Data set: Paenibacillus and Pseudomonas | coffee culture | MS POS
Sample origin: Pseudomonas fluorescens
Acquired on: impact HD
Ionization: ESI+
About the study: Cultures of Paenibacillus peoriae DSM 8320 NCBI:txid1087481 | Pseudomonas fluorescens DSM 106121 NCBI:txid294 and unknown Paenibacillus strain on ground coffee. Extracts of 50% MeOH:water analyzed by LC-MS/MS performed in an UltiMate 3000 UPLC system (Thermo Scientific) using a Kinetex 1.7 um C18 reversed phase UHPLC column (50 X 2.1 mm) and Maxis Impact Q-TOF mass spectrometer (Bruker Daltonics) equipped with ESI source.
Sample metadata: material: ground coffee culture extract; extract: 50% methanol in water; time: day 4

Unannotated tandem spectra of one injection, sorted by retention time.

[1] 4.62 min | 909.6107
779.513:8 778.510:15 667.431:6 666.429:31 665.425:75 595.389:14 594.386:39 578.379:7 577.377:36 576.374:100 516.335:5 496.317:13 495.313:48 478.303:19 477.302:80 395.262:16 394.260:74 385.233:5 371.217:7 366.262:10 325.197:4 296.188:15 295.184:80 272.140:9 267.188:6 201.097:6 183.090:6 182.087:50 154.088:8

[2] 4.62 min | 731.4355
731.435:100 620.350:1 619.352:6 618.348:17 600.337:1 573.346:1 572.339:2 520.307:1 506.261:1 505.260:3 437.264:1 337.220:1

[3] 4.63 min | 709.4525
578.351:4 466.265:15 465.264:47 396.232:4 395.226:27 394.224:100 366.227:8 337.218:4 296.151:15 295.148:82 254.126:7 245.164:6 195.058:7 185.099:9 183.082:13 171.082:6 157.099:11 86.048:6 72.029:18

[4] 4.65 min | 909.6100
779.513:6 778.514:14 667.433:7 666.428:29 665.426:79 595.389:11 594.386:34 578.380:5 577.377:33 576.374:100 516.335:4 496.317:12 495.313:54 479.311:4 478.305:20 477.302:83 395.264:16 394.260:72 385.234:6 371.217:7 366.262:12 296.187:13 295.184:82 272.140:9 267.186:7 201.096:6 183.089:6 182.087:50 154.088:9

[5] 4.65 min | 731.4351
731.435:100 729.410:1 728.433:2 620.356:1 619.351:6 618.349:19 600.339:1 572.343:2 520.310:1 505.259:4 437.263:2 437.185:3 336.235:1 332.204:1 324.173:1 195.060:2

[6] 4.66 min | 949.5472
949.547:100 947.568:3 946.564:1 910.549:1 909.545:2 904.531:1 903.530:2 846.520:1 632.435:1 630.423:1 552.378:1 520.354:1 519.345:2 516.350:1 439.288:1 438.290:1 433.240:1 406.260:1 403.262:1 399.157:1 379.178:1 378.174:1 377.170:2 326.199:1 325.197:1 320.145:2 293.167:1 290.169:1 86.048:1

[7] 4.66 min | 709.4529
707.439:9 707.361:6 706.452:8 706.393:8 578.353:4 466.270:8 465.266:57 454.246:4 438.188:6 437.186:11 396.233:10 395.224:17 394.224:100 367.226:6 366.227:13 336.237:8 332.205:6 296.147:14 295.149:81 292.203:5 267.155:6 254.130:6 245.163:12 195.059:16 185.099:14 184.104:7 183.080:9 171.078:7 157.098:12 136.038:4 120.040:5 86.047:10 72.029:13

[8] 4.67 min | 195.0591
195.059:29 139.032:5 138.029:100 123.002:13 110.028:23 108.997:4 83.011:6

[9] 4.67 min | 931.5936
931.594:100 929.566:2 928.567:3 927.561:1 819.515:1 818.510:3 667.429:1 666.429:2 665.420:1 577.382:1 552.379:1 551.382:1 495.320:1 491.266:1 490.259:1 478.304:1 477.307:1 440.297:1 439.290:4 438.289:6 395.261:1 394.261:1 379.177:1 378.173:5 377.171:10 326.201:2 325.198:6 302.130:1 297.201:1 296.186:1 295.185:1 223.084:1 195.060:1 182.088:1 155.047:2 86.048:2

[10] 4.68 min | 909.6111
892.528:5 779.515:7 778.517:13 667.446:4 666.429:26 665.425:73 647.420:4 595.389:11 594.387:34 578.377:5 577.379:33 576.375:100 496.318:15 495.313:51 491.282:7 479.306:5 478.303:29 477.302:86 451.285:4 395.264:12 394.260:74 385.233:7 371.218:6 366.263:12 309.165:5 296.186:18 295.184:80 282.163:7 272.140:9 267.187:7 201.096:6 183.090:7 182.087:48 154.088:6

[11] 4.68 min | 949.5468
949.547:100 947.563:6 946.589:2 945.569:1 910.553:1 909.542:4 904.541:2 903.534:2 632.435:1 630.419:1 537.402:2 520.339:1 519.356:3 516.360:1 462.314:1 461.303:2 439.293:1 438.292:3 433.240:1 425.315:2 424.307:4 406.255:2 404.259:1 403.261:2 403.188:2 378.167:1 377.171:5 321.147:1 320.147:6 311.216:3 302.131:1 293.167:2 290.168:1 235.122:1 155.045:2 86.048:1

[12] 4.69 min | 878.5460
878.546:100 876.533:1 733.484:1 732.476:2 731.473:8 538.406:1 531.388:1 426.311:1 425.315:1 424.309:1 321.150:1 320.145:1 312.219:1 311.216:1 86.048:1

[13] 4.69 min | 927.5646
927.562:68 925.534:5 818.507:7 779.524:5 778.515:14 666.430:15 665.425:36 595.399:5 594.389:13 577.378:11 576.374:37 552.379:5 551.380:19 496.318:6 495.312:19 491.280:6 490.261:10 478.303:9 477.303:29 439.292:19 438.288:68 395.264:6 394.261:24 378.175:19 377.171:100 326.201:8 325.198:47 320.145:5 302.133:9 295.184:28 280.110:6 267.187:24 211.191:5 182.086:8 155.046:10 86.049:12

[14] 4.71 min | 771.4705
452.306:4 433.234:4 340.217:5 339.214:19 321.148:16 320.145:100 223.082:4 155.047:19 86.048:14 70.013:5

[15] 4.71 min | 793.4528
793.453:100 791.469:2 648.385:1 647.382:7 646.382:19 477.297:1 337.259:2 321.147:1 320.144:3 249.137:1 195.055:1

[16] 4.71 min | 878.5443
878.545:100 876.497:11 875.545:2 875.417:1 875.349:1 748.449:1 733.495:1 732.469:3 731.471:6 662.837:1 593.372:1 591.376:1 568.009:1 539.270:1 488.249:1 454.238:1 441.232:1 437.181:1 426.322:1 425.315:2 424.313:1 380.236:1 375.223:1 321.156:1 320.144:3 312.222:1 311.218:1 303.142:1 295.186:1 280.085:1 198.120:1 195.060:2 188.111:1 182.084:1 110.020:1 86.048:1

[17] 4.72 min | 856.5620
854.494:6 538.404:7 537.400:32 433.236:9 425.313:20 424.309:83 403.188:9 339.217:4 321.148:8 320.144:47 319.155:5 312.222:16 311.217:100 302.136:4 227.152:10 198.122:11 195.058:8 155.047:9 86.048:19

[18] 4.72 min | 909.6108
907.500:14 893.522:13 892.528:24 778.515:14 667.434:10 666.425:27 665.423:75 594.385:34 592.371:13 591.366:24 590.355:13 577.376:29 576.375:100 496.322:10 495.313:56 493.290:10 492.288:30 491.282:35 479.313:11 478.299:26 477.303:93 438.289:11 395.264:20 394.260:64 369.224:14 366.263:16 366.228:13 320.145:19 309.164:27 296.187:17 295.184:91 282.163:14 281.165:15 196.070:14 182.087:54 154.088:17

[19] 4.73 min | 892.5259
892.526:100 747.454:1 746.455:3 745.451:8 439.290:1 438.290:1 326.200:1 325.197:1 321.148:1 320.145:2 86.048:1

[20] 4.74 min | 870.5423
552.382:9 551.379:26 440.295:4 439.292:25 438.289:100 433.237:9 410.293:5 326.200:15 325.197:81 321.148:17 320.145:94 319.161:14 297.199:9 155.047:13 86.048:22

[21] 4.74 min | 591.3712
591.373:100 589.357:2 480.284:2 479.284:13 478.283:50 432.273:4 367.189:2 366.197:4 365.192:12 320.240:2 319.180:3 292.207:6 195.058:6

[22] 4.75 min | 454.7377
454.740:40 382.203:13 381.701:36 381.199:100 372.191:4 358.696:5 358.193:12 353.188:17 352.687:48 349.171:6 348.679:5 332.176:7 329.681:7 290.155:4 120.040:44

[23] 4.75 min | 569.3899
567.334:14 567.213:5 566.280:7 396.197:4 365.111:5 325.196:34 321.241:4 320.235:6 313.258:17 297.201:16 292.217:5 291.154:6 246.166:6 245.162:38 211.121:6 199.150:17 196.065:4 195.058:38 184.102:13 86.048:100 80.984:5

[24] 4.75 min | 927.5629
927.562:100 925.511:10 924.561:2 924.460:3 815.481:2 814.472:4 778.508:2 666.428:3 665.425:5 591.359:2 576.370:6 552.382:2 551.377:5 542.321:3 495.313:3 492.285:3 491.280:4 483.242:2 477.300:4 439.291:3 438.289:13 394.258:4 381.201:2 380.240:2 378.168:2 377.171:10 325.198:9 320.143:5 309.161:2 302.135:2 295.183:4 267.186:6 184.045:2 182.089:4 155.047:2 86.047:2

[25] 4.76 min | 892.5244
892.524:100 747.458:1 746.455:3 745.452:8 439.292:1 438.289:1 326.201:1 325.198:1 321.147:1 320.145:2

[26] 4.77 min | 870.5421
552.381:6 551.379:20 439.292:24 438.289:97 433.238:9 410.292:5 326.201:17 325.197:91 321.148:17 320.145:100 297.200:11 155.047:14 86.048:23

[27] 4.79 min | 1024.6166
1024.618:100 1022.595:2 1021.569:1 914.517:1 912.535:1 911.536:3 865.528:1 778.513:1 760.506:1 760.464:1 759.446:1 758.453:1 688.409:1 671.406:1 670.399:1 669.404:1 665.428:1 590.345:1 589.342:1 576.379:1 571.332:1 570.340:1 542.326:1 520.331:1 507.373:1 488.291:1 487.284:1 477.300:1 476.204:1 438.285:1 394.261:1 388.214:1 320.244:1 295.183:1 275.121:1 184.044:2

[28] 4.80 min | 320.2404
320.241:100 318.213:6 293.130:2 280.049:3 262.102:3 262.068:2 225.057:3 209.139:11 208.144:12 161.101:4 136.075:2 124.039:2 119.046:2 109.060:3 96.043:3

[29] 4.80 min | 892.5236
892.524:100 747.457:1 746.453:3 745.455:7 574.397:2 465.336:1 462.306:1 461.305:4 439.294:1 438.292:1 433.236:1 352.249:1 349.220:1 348.215:4 326.199:1 325.201:1 321.150:2 320.146:8 236.123:1 235.121:4 155.047:1

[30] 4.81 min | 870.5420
552.384:8 551.379:20 439.292:24 438.289:96 433.237:9 326.201:13 325.198:77 321.149:16 320.145:100 319.161:7 297.199:11 155.048:13 86.048:21

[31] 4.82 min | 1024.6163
1024.618:100 1022.577:5 1021.554:8 1020.610:2 1020.541:3 912.529:2 911.527:2 778.512:3 761.469:1 760.499:2 759.453:2 670.400:2 669.400:1 666.429:2 665.431:3 647.420:3 590.356:1 589.344:2 577.379:2 576.373:7 571.341:2 570.324:2 542.319:4 520.338:3 478.298:1 477.301:4 476.198:3 438.292:2 394.263:3 377.164:2 325.196:2 295.181:2 195.057:2 184.042:3 182.087:2 86.048:2

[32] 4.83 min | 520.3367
520.337:14 185.047:7 184.043:100 124.960:6 104.063:18 86.048:5

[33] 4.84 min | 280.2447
263.218:17 245.205:20 219.185:12 184.042:20 163.114:17 161.099:27 149.096:11 147.080:42 139.073:12 137.095:17 137.059:11 135.078:25 133.063:44 128.067:11 123.077:27 123.040:11 121.060:25 119.044:39 114.049:25 111.038:17 109.058:75 109.022:9 107.042:37 105.027:49 100.031:28 97.055:24 97.019:22 95.039:100 93.023:49 91.008:28 84.032:12 83.037:44 81.020:69 79.004:23 69.017:12 67.001:20

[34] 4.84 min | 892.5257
892.524:100 890.530:1 747.449:1 746.458:2 745.451:7 595.284:1 576.377:1 575.393:1 574.395:1 542.319:1 520.332:1 477.296:1 464.305:2 462.302:2 461.305:6 439.291:1 438.287:1 434.242:1 433.239:1 351.215:2 350.205:1 349.203:3 348.215:5 326.202:1 325.197:1 323.220:1 321.151:2 320.239:1 320.145:11 295.184:1 236.123:1 235.121:6 195.057:1 182.090:1 155.047:1 86.048:1

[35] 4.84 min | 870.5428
552.380:9 551.380:23 439.292:23 438.289:100 433.238:9 410.290:5 326.200:15 325.197:84 321.148:18 320.145:96 297.201:10 155.047:14 86.048:23

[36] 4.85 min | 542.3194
542.320:15 485.249:7 484.245:23 483.243:100 337.260:20 320.239:13 195.059:8 146.946:29 104.063:29

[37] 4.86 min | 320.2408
320.241:100 318.224:6 318.137:1 302.224:1 277.211:1 273.206:1 237.091:1 237.007:1 224.077:1 214.052:1 210.145:1 209.139:12 208.142:1 196.059:1 194.113:2 178.055:1 137.060:1 105.023:1

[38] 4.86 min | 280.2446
263.215:10 245.205:20 219.184:10 175.116:13 165.130:11 161.099:26 149.096:15 147.081:35 137.095:14 137.059:10 135.078:20 133.063:39 128.068:13 123.076:29 123.039:13 121.061:31 119.045:36 114.049:13 109.058:70 109.024:9 107.042:30 105.027:42 100.030:17 97.055:17 97.020:19 96.043:10 95.039:100 93.023:31 91.007:30 86.013:11 84.032:11 83.036:41 81.021:78 79.003:25 69.018:17 67.001:16

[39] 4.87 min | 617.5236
321.244:20 320.241:100 318.225:7

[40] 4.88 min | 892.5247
892.526:100 890.461:1 890.409:2 747.462:2 746.459:3 745.450:8 647.421:2 597.344:2 595.287:3 595.216:2 593.295:2 576.378:6 574.390:3 478.302:2 477.304:9 475.286:2 464.305:3 462.297:4 461.304:8 438.293:2 433.235:2 394.258:2 351.220:5 349.198:3 348.215:5 321.240:2 321.145:4 320.239:3 320.146:15 295.183:8 293.168:2 236.104:2 235.119:7 195.061:2 182.089:8 154.087:2
